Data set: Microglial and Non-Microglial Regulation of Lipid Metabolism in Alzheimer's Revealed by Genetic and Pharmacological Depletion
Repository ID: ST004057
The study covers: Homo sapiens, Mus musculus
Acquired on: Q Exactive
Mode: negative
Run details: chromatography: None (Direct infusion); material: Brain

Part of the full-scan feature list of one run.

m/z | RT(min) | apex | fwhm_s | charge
826.512 | 2.04 | 6.2e5 | 2 | 1
565.436 | 2.04 | 5.8e5 | 4 | -
802.512 | 2.04 | 5.2e5 | 2 | 1
823.578 | 2.04 | 5.0e5 | 4 | -
779.514 | 2.04 | 4.9e5 | 3 | 1
816.528 | 2.04 | 4.7e5 | 3 | -
836.531 | 2.04 | 4.7e5 | 3 | -
840.527 | 2.04 | 3.7e5 | 4 | 1
762.504 | 2.04 | 3.6e5 | 6 | -
820.559 | 2.04 | 2.9e5 | 4 | -
852.501 | 2.04 | 2.6e5 | 4 | 1
723.515 | 2.04 | 2.5e5 | 3 | -
810.519 | 2.04 | 2.3e5 | 2 | 1
838.555 | 2.04 | 2.2e5 | 2 | 1
845.562 | 2.04 | 2.2e5 | 8 | -
659.535 | 2.04 | 2.0e5 | 2 | 1
878.598 | 2.04 | 1.9e5 | 3 | 1
806.542 | 2.04 | 1.8e5 | 2 | -
857.514 | 2.04 | 1.8e5 | 2 | 1
782.486 | 2.04 | 1.8e5 | 3 | 1
680.438 | 2.04 | 1.8e5 | 2 | -
868.558 | 2.04 | 1.7e5 | 4 | 1
567.433 | 2.04 | 1.7e5 | 8 | -
826.487 | 2.04 | 1.7e5 | 4 | -
798.481 | 2.04 | 1.5e5 | 2 | 1
952.832 | 2.04 | 1.5e5 | 7 | -
891.639 | 2.04 | 1.5e5 | 4 | -
768.563 | 2.04 | 1.5e5 | 2 | 1
825.575 | 2.04 | 1.4e5 | 4 | -
716.520 | 2.04 | 1.4e5 | 4 | -
774.540 | 2.20 | 5.6e5 | 10 | 1
816.528 | 2.20 | 3.5e5 | 10 | 1
726.540 | 2.20 | 1.8e5 | 10 | 1
700.525 | 2.20 | 1.5e5 | 5 | 1
744.432 | 2.20 | 1.5e5 | 4 | 1
838.555 | 2.20 | 1.5e5 | 10 | 1
794.543 | 2.21 | 3.2e6 | 10 | 1
834.525 | 2.21 | 2.6e6 | 10 | 1
768.528 | 2.21 | 2.3e6 | 10 | 1
678.431 | 2.21 | 1.9e6 | 9 | 1
708.434 | 2.21 | 1.7e6 | 4 | 1
720.515 | 2.21 | 1.3e6 | 10 | 1
686.473 | 2.21 | 1.3e6 | 5 | 1
834.619 | 2.21 | 1.2e6 | 10 | 1
790.535 | 2.21 | 1.2e6 | 10 | 1
862.650 | 2.21 | 1.1e6 | 10 | 1
778.511 | 2.21 | 9.3e5 | 10 | 1
822.574 | 2.21 | 8.9e5 | 9 | 1
575.441 | 2.21 | 8.7e5 | 9 | 1
765.564 | 2.21 | 8.5e5 | 10 | 1
844.639 | 2.21 | 8.2e5 | 10 | 1
722.450 | 2.21 | 8.1e5 | 9 | 1
885.545 | 2.21 | 8.0e5 | 10 | 1
600.509 | 2.21 | 7.4e5 | 13 | 1
766.535 | 2.21 | 7.2e5 | 10 | 1
888.619 | 2.21 | 7.0e5 | 10 | 1
586.494 | 2.21 | 6.9e5 | 13 | 1
860.634 | 2.21 | 6.8e5 | 10 | 1
788.541 | 2.21 | 6.6e5 | 10 | 1
693.467 | 2.21 | 6.3e5 | 9 | -
565.436 | 2.21 | 5.9e5 | 13 | -
826.512 | 2.21 | 5.4e5 | 4 | 1
802.512 | 2.21 | 4.4e5 | 9 | 1
746.509 | 2.21 | 3.9e5 | 5 | 1
844.558 | 2.21 | 3.8e5 | 10 | 1
762.504 | 2.21 | 3.5e5 | 10 | 1
750.541 | 2.21 | 3.4e5 | 9 | 1
598.494 | 2.21 | 3.2e5 | 13 | 1
840.527 | 2.21 | 2.9e5 | 10 | 1
848.633 | 2.21 | 2.8e5 | 10 | 1
852.501 | 2.21 | 2.4e5 | 10 | -
820.559 | 2.21 | 2.4e5 | 10 | 1
810.520 | 2.21 | 2.0e5 | 9 | 1
786.523 | 2.21 | 2.0e5 | 9 | 1
659.535 | 2.21 | 1.9e5 | 10 | 1
826.487 | 2.21 | 1.8e5 | 9 | 1
865.650 | 2.21 | 1.8e5 | 10 | -
847.640 | 2.21 | 1.8e5 | 10 | -
883.530 | 2.21 | 1.7e5 | 9 | 1
906.630 | 2.21 | 1.6e5 | 10 | 1
878.598 | 2.21 | 1.6e5 | 13 | 1
868.558 | 2.21 | 1.6e5 | 10 | 1
778.556 | 2.21 | 1.6e5 | 9 | 1
857.514 | 2.21 | 1.5e5 | 13 | -
892.483 | 2.21 | 1.5e5 | 9 | 1
798.480 | 2.21 | 1.4e5 | 9 | 1
806.543 | 2.21 | 1.4e5 | 10 | 1
854.498 | 2.21 | 1.4e5 | 9 | 1
986.833 | 2.31 | 4.7e5 | 12 | 1
566.439 | 2.31 | 2.1e5 | 13 | -
694.471 | 2.31 | 2.0e5 | 10 | 1
920.922 | 2.32 | 1.4e5 | 13 | -
952.832 | 2.32 | 1.4e5 | 12 | -
567.433 | 2.35 | 2.0e5 | 13 | -
864.645 | 2.40 | 2.4e5 | 2 | -
773.529 | 2.46 | 1.4e5 | 5 | -
794.543 | 2.47 | 4.5e6 | 4 | 1
834.525 | 2.47 | 3.8e6 | 4 | 1
768.528 | 2.47 | 3.1e6 | 4 | 1
678.432 | 2.47 | 2.6e6 | 4 | 1
708.434 | 2.47 | 2.2e6 | 4 | 1
686.473 | 2.47 | 1.9e6 | 5 | 1
720.515 | 2.47 | 1.8e6 | 4 | 1
834.618 | 2.47 | 1.6e6 | 4 | 1
790.535 | 2.47 | 1.6e6 | 5 | 1
862.649 | 2.47 | 1.5e6 | 4 | 1
778.511 | 2.47 | 1.4e6 | 4 | -
885.545 | 2.47 | 1.3e6 | 4 | 1
575.441 | 2.47 | 1.3e6 | 4 | -
765.564 | 2.47 | 1.2e6 | 4 | 1
822.574 | 2.47 | 1.2e6 | 4 | -
844.639 | 2.47 | 1.1e6 | 4 | 1
888.619 | 2.47 | 1.0e6 | 4 | 1
766.536 | 2.47 | 9.8e5 | 5 | 1
600.509 | 2.47 | 9.8e5 | 4 | 1
788.541 | 2.47 | 9.3e5 | 4 | 1
565.436 | 2.47 | 9.0e5 | 4 | -
586.494 | 2.47 | 8.9e5 | 4 | 1
860.634 | 2.47 | 8.9e5 | 4 | -
693.467 | 2.47 | 8.4e5 | 4 | 1
774.540 | 2.47 | 8.0e5 | 5 | 1
986.833 | 2.47 | 7.5e5 | 4 | 1
746.510 | 2.47 | 5.9e5 | 5 | 1
816.528 | 2.47 | 5.7e5 | 4 | 1
844.558 | 2.47 | 5.1e5 | 4 | -
750.541 | 2.47 | 4.4e5 | 5 | 1
848.633 | 2.47 | 4.3e5 | 4 | 1
762.505 | 2.47 | 4.1e5 | 5 | 1
820.559 | 2.47 | 3.7e5 | 4 | 1
852.501 | 2.47 | 3.6e5 | 4 | 1
824.571 | 2.47 | 3.5e5 | 4 | 1
726.541 | 2.47 | 2.8e5 | 5 | 1
728.557 | 2.47 | 2.7e5 | 5 | 1
567.433 | 2.47 | 2.6e5 | 4 | 1
847.640 | 2.47 | 2.6e5 | 4 | -
883.530 | 2.47 | 2.6e5 | 4 | 1
659.535 | 2.47 | 2.5e5 | 4 | -
786.523 | 2.47 | 2.5e5 | 4 | 1
878.598 | 2.47 | 2.4e5 | 4 | 1
700.525 | 2.47 | 2.3e5 | 5 | 1
857.514 | 2.47 | 2.2e5 | 4 | -
920.922 | 2.47 | 2.2e5 | 4 | -
906.630 | 2.47 | 2.2e5 | 4 | -
952.832 | 2.47 | 2.1e5 | 4 | -
868.558 | 2.47 | 2.1e5 | 4 | 1
892.483 | 2.47 | 2.0e5 | 4 | 1
806.543 | 2.47 | 2.0e5 | 4 | 1
744.552 | 2.47 | 2.0e5 | 5 | 1
762.562 | 2.47 | 1.9e5 | 4 | 1
778.556 | 2.47 | 1.9e5 | 4 | -
886.840 | 2.47 | 1.8e5 | 4 | -
716.520 | 2.47 | 1.7e5 | 5 | 1
766.513 | 2.47 | 1.7e5 | 4 | -
848.493 | 2.47 | 1.7e5 | 4 | 1
824.494 | 2.47 | 1.7e5 | 4 | 1
798.554 | 2.47 | 1.7e5 | 3 | -
599.497 | 2.47 | 1.7e5 | 5 | -
818.624 | 2.47 | 1.7e5 | 4 | -
842.542 | 2.47 | 1.7e5 | 4 | 1
954.923 | 2.47 | 1.6e5 | 4 | -
742.536 | 2.47 | 1.6e5 | 5 | 1
766.393 | 2.47 | 1.6e5 | 4 | -
846.554 | 2.47 | 1.5e5 | 4 | -
986.912 | 2.47 | 1.5e5 | 4 | -
832.604 | 2.47 | 1.5e5 | 4 | 1
524.275 | 2.47 | 1.4e5 | 5 | 1
904.614 | 2.47 | 1.4e5 | 4 | 1
811.522 | 2.47 | 1.4e5 | 4 | -
818.484 | 2.47 | 1.4e5 | 4 | 1
738.504 | 2.47 | 1.4e5 | 4 | 1
920.842 | 2.47 | 1.4e5 | 4 | -
837.533 | 2.47 | 1.4e5 | 4 | 1
854.930 | 2.47 | 1.4e5 | 4 | -
722.450 | 2.49 | 1.0e6 | 4 | 1
826.512 | 2.49 | 7.2e5 | 4 | 1
779.514 | 2.49 | 5.9e5 | 4 | -
823.578 | 2.49 | 5.8e5 | 4 | -
802.511 | 2.49 | 5.6e5 | 4 | 1
836.531 | 2.49 | 5.6e5 | 4 | -
797.544 | 2.49 | 5.5e5 | 4 | 1
861.637 | 2.49 | 5.1e5 | 4 | 1
796.557 | 2.49 | 4.9e5 | 4 | 1
576.445 | 2.49 | 4.6e5 | 4 | 1
840.527 | 2.49 | 4.4e5 | 4 | 1
598.494 | 2.49 | 4.3e5 | 4 | -
577.438 | 2.49 | 4.0e5 | 4 | 1
566.439 | 2.49 | 3.6e5 | 4 | 1
588.491 | 2.49 | 3.2e5 | 4 | -
602.506 | 2.49 | 3.2e5 | 4 | -
810.519 | 2.49 | 3.0e5 | 4 | -
845.562 | 2.49 | 2.8e5 | 4 | -
711.434 | 2.49 | 2.5e5 | 4 | -
838.555 | 2.49 | 2.4e5 | 4 | -
837.619 | 2.49 | 2.4e5 | 4 | -
680.438 | 2.49 | 2.3e5 | 4 | -
772.525 | 2.49 | 2.3e5 | 5 | -
826.487 | 2.49 | 2.3e5 | 4 | 1
744.432 | 2.49 | 2.2e5 | 4 | 1
782.486 | 2.49 | 2.1e5 | 4 | -
806.587 | 2.49 | 2.0e5 | 4 | 1
847.658 | 2.49 | 1.9e5 | 4 | -
798.480 | 2.49 | 1.8e5 | 4 | 1
768.563 | 2.49 | 1.7e5 | 4 | 1
681.471 | 2.49 | 1.5e5 | 4 | 1
736.502 | 2.49 | 1.4e5 | 4 | -
788.520 | 2.49 | 1.4e5 | 5 | 1
818.523 | 2.49 | 1.4e5 | 4 | -
762.518 | 2.49 | 1.3e5 | 4 | -
600.492 | 2.49 | 1.3e5 | 4 | -
794.543 | 2.56 | 1.8e6 | 4 | 1
834.525 | 2.56 | 1.5e6 | 4 | 1
768.527 | 2.56 | 1.3e6 | 4 | 1
678.431 | 2.56 | 9.6e5 | 4 | 1
708.434 | 2.56 | 8.8e5 | 4 | 1
686.473 | 2.56 | 7.0e5 | 4 | 1
790.534 | 2.56 | 6.4e5 | 5 | 1
778.511 | 2.56 | 5.4e5 | 4 | 1
885.545 | 2.56 | 5.1e5 | 4 | 1
765.564 | 2.56 | 4.9e5 | 4 | 1
822.574 | 2.56 | 4.8e5 | 4 | 1
844.639 | 2.56 | 4.7e5 | 5 | -
766.535 | 2.56 | 4.3e5 | 4 | 1
888.619 | 2.56 | 4.2e5 | 4 | 1
722.450 | 2.56 | 3.9e5 | 4 | 1
788.540 | 2.56 | 3.8e5 | 4 | 1
863.653 | 2.56 | 3.2e5 | 4 | -
774.540 | 2.56 | 3.2e5 | 5 | 1
693.467 | 2.56 | 3.0e5 | 5 | 1
826.512 | 2.56 | 2.8e5 | 4 | 1
722.510 | 2.56 | 2.6e5 | 4 | -
816.527 | 2.56 | 2.3e5 | 4 | 1
844.558 | 2.56 | 2.3e5 | 4 | 1
746.509 | 2.56 | 2.2e5 | 4 | 1
802.512 | 2.56 | 2.1e5 | 4 | 1
864.646 | 2.56 | 1.9e5 | 5 | -
840.527 | 2.56 | 1.9e5 | 4 | 1
750.540 | 2.56 | 1.7e5 | 5 | 1
762.504 | 2.56 | 1.7e5 | 5 | -
576.445 | 2.56 | 1.6e5 | 4 | 1
820.559 | 2.56 | 1.5e5 | 4 | 1
852.501 | 2.56 | 1.4e5 | 5 | -
748.525 | 2.69 | 1.8e5 | 6 | -
790.536 | 2.70 | 1.5e6 | 6 | -
775.545 | 2.70 | 3.5e5 | 6 | 1
823.578 | 2.74 | 4.4e5 | 5 | -
728.556 | 2.74 | 2.0e5 | 3 | -
700.525 | 2.74 | 1.8e5 | 3 | -
952.832 | 2.74 | 1.5e5 | 3 | 1
744.552 | 2.74 | 1.4e5 | 12 | -
818.624 | 2.74 | 1.3e5 | 5 | -
770.524 | 2.78 | 6.9e5 | 5 | -
693.467 | 2.78 | 6.8e5 | 5 | -
774.540 | 2.78 | 6.3e5 | 3 | -
835.622 | 2.78 | 6.0e5 | 5 | -
886.548 | 2.78 | 5.2e5 | 3 | 1
722.510 | 2.78 | 4.7e5 | 5 | -
845.642 | 2.78 | 4.5e5 | 5 | 1
797.544 | 2.78 | 4.3e5 | 5 | -
840.527 | 2.78 | 3.4e5 | 3 | -
576.445 | 2.78 | 3.3e5 | 5 | 1
864.645 | 2.78 | 3.1e5 | 5 | 1
577.438 | 2.78 | 2.9e5 | 3 | -
820.559 | 2.78 | 2.6e5 | 5 | -
786.523 | 2.78 | 2.3e5 | 2 | -
797.561 | 2.78 | 2.2e5 | 3 | -
588.491 | 2.78 | 2.2e5 | 12 | -
837.619 | 2.78 | 1.8e5 | 12 | 1
778.556 | 2.78 | 1.7e5 | 5 | -
857.514 | 2.78 | 1.7e5 | 5 | 1
883.530 | 2.78 | 1.7e5 | 5 | -
751.544 | 2.78 | 1.6e5 | 12 | 1
826.487 | 2.78 | 1.6e5 | 12 | -
763.507 | 2.78 | 1.5e5 | 5 | -
825.574 | 2.78 | 1.5e5 | 5 | -
766.513 | 2.78 | 1.4e5 | 3 | -
794.543 | 2.90 | 3.1e6 | 7 | 1
834.525 | 2.90 | 2.7e6 | 7 | 1
768.528 | 2.90 | 2.2e6 | 7 | 1
678.431 | 2.90 | 1.9e6 | 7 | 1
708.434 | 2.90 | 1.6e6 | 7 | 1
686.473 | 2.90 | 1.3e6 | 7 | 1
862.650 | 2.90 | 1.0e6 | 7 | 1
778.511 | 2.90 | 9.2e5 | 7 | 1
765.564 | 2.90 | 8.7e5 | 7 | 1
822.574 | 2.90 | 8.6e5 | 7 | -
575.441 | 2.90 | 8.3e5 | 7 | -
888.619 | 2.90 | 7.0e5 | 7 | 1
722.450 | 2.90 | 6.8e5 | 6 | 1
766.535 | 2.90 | 6.6e5 | 7 | 1
788.541 | 2.90 | 6.6e5 | 7 | 1
860.634 | 2.90 | 5.9e5 | 7 | 1
791.538 | 2.90 | 5.8e5 | 7 | 1
826.512 | 2.90 | 4.8e5 | 6 | 1
986.833 | 2.90 | 4.2e5 | 7 | 1
802.512 | 2.90 | 3.8e5 | 6 | 1
844.558 | 2.90 | 3.7e5 | 9 | 1
746.509 | 2.90 | 3.6e5 | 7 | -
762.504 | 2.90 | 3.6e5 | 7 | -
836.615 | 2.90 | 3.3e5 | 7 | -
750.540 | 2.90 | 3.1e5 | 7 | -
747.513 | 2.90 | 3.0e5 | 7 | 1
771.527 | 2.90 | 2.9e5 | 7 | 1
848.633 | 2.90 | 2.9e5 | 7 | 1
846.654 | 2.90 | 2.4e5 | 7 | 1
694.471 | 2.90 | 2.3e5 | 7 | 1
824.570 | 2.90 | 2.1e5 | 7 | -
841.530 | 2.90 | 1.8e5 | 7 | 1
838.555 | 2.90 | 1.7e5 | 7 | 1
810.519 | 2.90 | 1.6e5 | 6 | -
744.431 | 2.90 | 1.6e5 | 12 | -
659.535 | 2.90 | 1.6e5 | 7 | 1
868.558 | 2.90 | 1.6e5 | 6 | -
806.543 | 2.90 | 1.5e5 | 6 | -
878.598 | 2.90 | 1.5e5 | 6 | 1
848.493 | 2.90 | 1.4e5 | 12 | 1
782.486 | 2.90 | 1.3e5 | 6 | 1
720.515 | 2.90 | 1.3e6 | 7 | 1
834.619 | 2.90 | 1.2e6 | 7 | -
885.545 | 2.90 | 9.7e5 | 7 | -
844.639 | 2.90 | 8.3e5 | 7 | -
565.436 | 2.90 | 7.8e5 | 7 | 1
600.509 | 2.90 | 7.7e5 | 12 | 1
586.494 | 2.90 | 7.0e5 | 12 | 1
816.527 | 2.90 | 4.2e5 | 7 | 1
598.494 | 2.90 | 3.4e5 | 7 | 1
852.501 | 2.90 | 2.4e5 | 9 | 1
723.515 | 2.90 | 2.0e5 | 7 | -
726.540 | 2.90 | 1.9e5 | 7 | -
906.630 | 2.90 | 1.8e5 | 7 | 1
892.483 | 2.90 | 1.5e5 | 7 | 1
794.545 | 2.98 | 2.2e6 | 2 | 1
834.527 | 2.98 | 1.8e6 | 2 | 1
686.474 | 2.98 | 1.7e6 | 2 | 1
768.530 | 2.98 | 1.6e6 | 2 | 1
790.537 | 2.98 | 1.5e6 | 2 | 1
678.433 | 2.98 | 1.3e6 | 2 | 1
708.436 | 2.98 | 1.2e6 | 2 | 1
766.537 | 2.98 | 9.3e5 | 2 | 1
720.516 | 2.98 | 8.6e5 | 2 | 1
834.619 | 2.98 | 7.6e5 | 2 | 1
862.649 | 2.98 | 7.4e5 | 2 | 1
575.442 | 2.98 | 6.9e5 | 2 | 1
885.546 | 2.98 | 6.7e5 | 2 | 1
774.541 | 2.98 | 6.6e5 | 2 | 1
600.510 | 2.98 | 6.1e5 | 2 | 1
778.512 | 2.98 | 6.1e5 | 2 | 1
765.566 | 2.98 | 5.9e5 | 2 | 1
822.575 | 2.98 | 5.8e5 | 2 | 1
565.437 | 2.98 | 5.8e5 | 2 | 1
586.495 | 2.98 | 5.6e5 | 2 | 1
844.640 | 2.98 | 5.4e5 | 2 | 1
888.620 | 2.98 | 5.2e5 | 2 | 1
693.468 | 2.98 | 4.7e5 | 2 | 1
746.511 | 2.98 | 4.6e5 | 2 | 1
788.541 | 2.98 | 4.6e5 | 2 | 1
860.635 | 2.98 | 4.4e5 | 2 | 1
750.542 | 2.98 | 4.3e5 | 2 | 1
762.506 | 2.98 | 4.1e5 | 2 | 1
986.835 | 2.98 | 4.0e5 | 2 | 1
816.529 | 2.98 | 2.7e5 | 2 | 1
726.542 | 2.98 | 2.6e5 | 2 | 1
844.560 | 2.98 | 2.6e5 | 2 | 1
728.557 | 2.98 | 2.5e5 | 2 | 1
598.495 | 2.98 | 2.5e5 | 2 | 1
748.525 | 2.98 | 2.3e5 | 2 | 1
700.526 | 2.98 | 2.2e5 | 2 | 1
840.528 | 2.98 | 2.1e5 | 2 | 1
848.635 | 2.98 | 2.0e5 | 2 | 1
772.527 | 2.98 | 1.9e5 | 2 | 1
744.553 | 2.98 | 1.9e5 | 2 | 1
820.560 | 2.98 | 1.6e5 | 2 | 1
852.502 | 2.98 | 1.6e5 | 2 | 1
742.537 | 2.98 | 1.5e5 | 2 | 1
716.521 | 2.98 | 1.5e5 | 2 | 1
786.526 | 2.98 | 1.4e5 | 2 | 1
794.544 | 3.11 | 1.6e6 | 2 | 1
834.525 | 3.11 | 1.3e6 | 2 | 1
768.528 | 3.11 | 1.1e6 | 2 | 1
678.432 | 3.11 | 8.8e5 | 2 | 1
708.434 | 3.11 | 7.8e5 | 2 | 1
686.473 | 3.11 | 7.6e5 | 2 | 1
790.535 | 3.11 | 7.3e5 | 2 | 1
720.515 | 3.11 | 6.5e5 | 2 | 1
834.619 | 3.11 | 6.0e5 | 2 | 1
862.650 | 3.11 | 5.4e5 | 2 | 1
885.545 | 3.11 | 4.8e5 | 2 | 1
778.511 | 3.11 | 4.8e5 | 2 | 1
765.565 | 3.11 | 4.7e5 | 2 | 1
822.575 | 3.11 | 4.4e5 | 2 | 1
766.536 | 3.11 | 4.3e5 | 2 | 1
565.436 | 3.11 | 4.3e5 | 4 | 1
575.442 | 3.11 | 4.1e5 | 6 | 1
888.619 | 3.11 | 4.1e5 | 2 | 1
844.639 | 3.11 | 4.1e5 | 2 | 1
774.541 | 3.11 | 3.5e5 | 2 | 1
788.541 | 3.11 | 3.4e5 | 2 | 1
860.634 | 3.11 | 3.3e5 | 2 | 1
693.468 | 3.11 | 3.2e5 | 3 | 1
746.510 | 3.11 | 2.5e5 | 2 | 1
722.450 | 3.11 | 2.5e5 | 2 | 1
